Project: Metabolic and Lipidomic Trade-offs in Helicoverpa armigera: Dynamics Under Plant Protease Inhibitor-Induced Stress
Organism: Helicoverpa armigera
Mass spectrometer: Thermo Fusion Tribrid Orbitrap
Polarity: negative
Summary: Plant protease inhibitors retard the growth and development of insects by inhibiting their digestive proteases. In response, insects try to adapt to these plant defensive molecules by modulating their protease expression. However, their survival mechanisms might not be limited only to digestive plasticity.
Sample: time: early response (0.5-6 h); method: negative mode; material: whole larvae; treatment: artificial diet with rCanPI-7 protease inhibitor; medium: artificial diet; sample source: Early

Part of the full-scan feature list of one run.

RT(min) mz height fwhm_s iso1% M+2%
0.08 258.9156 9.7e4 15 - -
0.08 404.8456 4.9e4 9 - -
0.08 229.8739 2.2e4 8 - -
0.08 285.9082 2.0e4 7 - -
0.08 538.8252 1.6e4 11 - -
0.08 616.7682 1.6e4 7 - -
0.08 239.9028 1.5e4 10 - -
0.08 265.8506 1.1e4 10 - -
0.10 606.8129 1.7e4 9 - -
0.10 812.7705 1.3e4 16 - -
0.11 524.8481 3.4e4 23 - -
0.11 744.7828 2.8e4 15 - -
0.14 592.8356 2.9e4 31 - -
0.14 386.8582 2.1e4 21 - -
0.31 614.8263 1.3e4 21 - -
0.32 536.8835 2.9e4 22 - -
0.34 521.9130 1.7e4 18 - -
0.35 322.9040 1.7e4 24 - -
0.35 458.8787 1.4e4 22 - -
0.35 782.8310 1.3e4 13 - -
0.37 600.8530 1.6e4 23 - -
0.37 350.8425 1.6e4 20 - -
0.37 418.8300 1.4e4 21 - -
0.37 486.8175 1.2e4 18 - -
0.37 668.8408 1.2e4 23 - -
0.39 322.9133 2.8e4 24 - -
0.39 526.8755 1.7e4 18 - -
0.40 672.8584 1.6e4 19 - -
0.40 594.8533 1.2e4 20 - -
0.40 554.8048 9.8e3 19 - -
0.42 508.8764 1.0e4 16 - -
0.43 294.9530 2.1e4 22 - -
0.43 512.8776 1.8e4 19 - -
0.43 589.9006 1.4e4 19 - -
0.43 634.8899 1.2e4 17 - -
0.45 650.8675 4.0e4 20 - -
0.45 646.8560 2.6e4 19 - -
0.45 604.8710 2.4e4 19 - -
0.45 430.9277 2.2e4 21 - -
0.45 376.9030 1.6e4 22 - -
0.45 368.8891 1.6e4 18 - -
0.45 644.8502 1.4e4 14 - -
0.45 854.8292 9.2e3 18 - -
0.46 442.8934 5.7e4 20 8 36
0.46 242.9432 3.0e4 24 - -
0.46 390.9007 2.8e4 21 - -
0.46 714.8434 1.8e4 19 - -
0.46 566.9026 1.6e4 20 - -
0.48 582.8801 6.6e4 19 10 -
0.48 510.8807 5.0e4 19 - -
0.48 458.8882 2.2e4 19 - -
0.48 786.8424 1.9e4 15 - -
0.48 436.8767 1.9e4 19 - -
0.48 254.9166 1.6e4 24 - -
0.48 401.9249 1.4e4 21 - -
0.48 332.9214 1.1e4 22 - -
0.48 526.8657 1.1e4 20 - -
0.48 568.8399 9.5e3 16 - -
0.49 374.9060 4.3e4 20 - -
0.49 238.9314 2.2e4 22 - -
0.49 400.9087 1.9e4 19 - -
0.49 390.8915 1.7e4 22 - -
0.49 333.9376 1.5e4 19 - -
0.49 740.8459 1.2e4 14 - -
0.51 378.9179 8.8e4 22 - -
0.51 514.8926 8.5e4 19 9 -
0.51 446.9053 7.6e4 22 - -
0.51 656.8845 5.7e4 20 15 -
0.51 578.8684 4.5e4 18 - -
0.51 310.9305 4.4e4 28 - -
0.51 306.9187 4.0e4 22 - -
0.51 724.8719 3.5e4 20 - -
0.51 468.8961 2.9e4 22 - -
0.51 718.8550 2.5e4 19 - -
0.51 504.8639 2.0e4 18 - -
0.51 498.9152 1.9e4 20 21 -
0.51 572.8512 1.9e4 18 - -
0.51 640.8387 1.4e4 20 - -
0.51 776.8139 9.9e3 14 - -
0.51 308.9158 1.7e4 21 - -
0.51 440.8891 1.2e4 12 - -
0.54 539.1386 9.3e4 6 - -
0.54 455.1019 2.7e4 7 - -
0.57 379.0827 9.3e4 6 22 -
0.57 330.0598 8.4e4 6 - -
0.57 258.0565 5.9e4 6 - -
0.57 269.0547 4.8e4 6 - -
0.57 277.0567 4.3e4 6 - -
0.57 511.1228 3.8e4 6 - -
0.57 711.2210 3.5e4 9 - -
0.57 258.0442 3.1e4 6 - -
0.57 470.0246 2.2e4 9 - -
0.57 503.1621 1.7e4 6 - -
0.57 333.0594 1.6e4 6 - -
0.57 503.1048 1.5e4 6 - -
0.60 379.0999 9.3e4 5 - -
0.60 294.0834 9.2e4 9 - -
0.60 499.1344 8.6e4 7 - -
0.60 359.0834 8.1e4 11 35 -
0.60 282.0846 8.0e4 9 - -
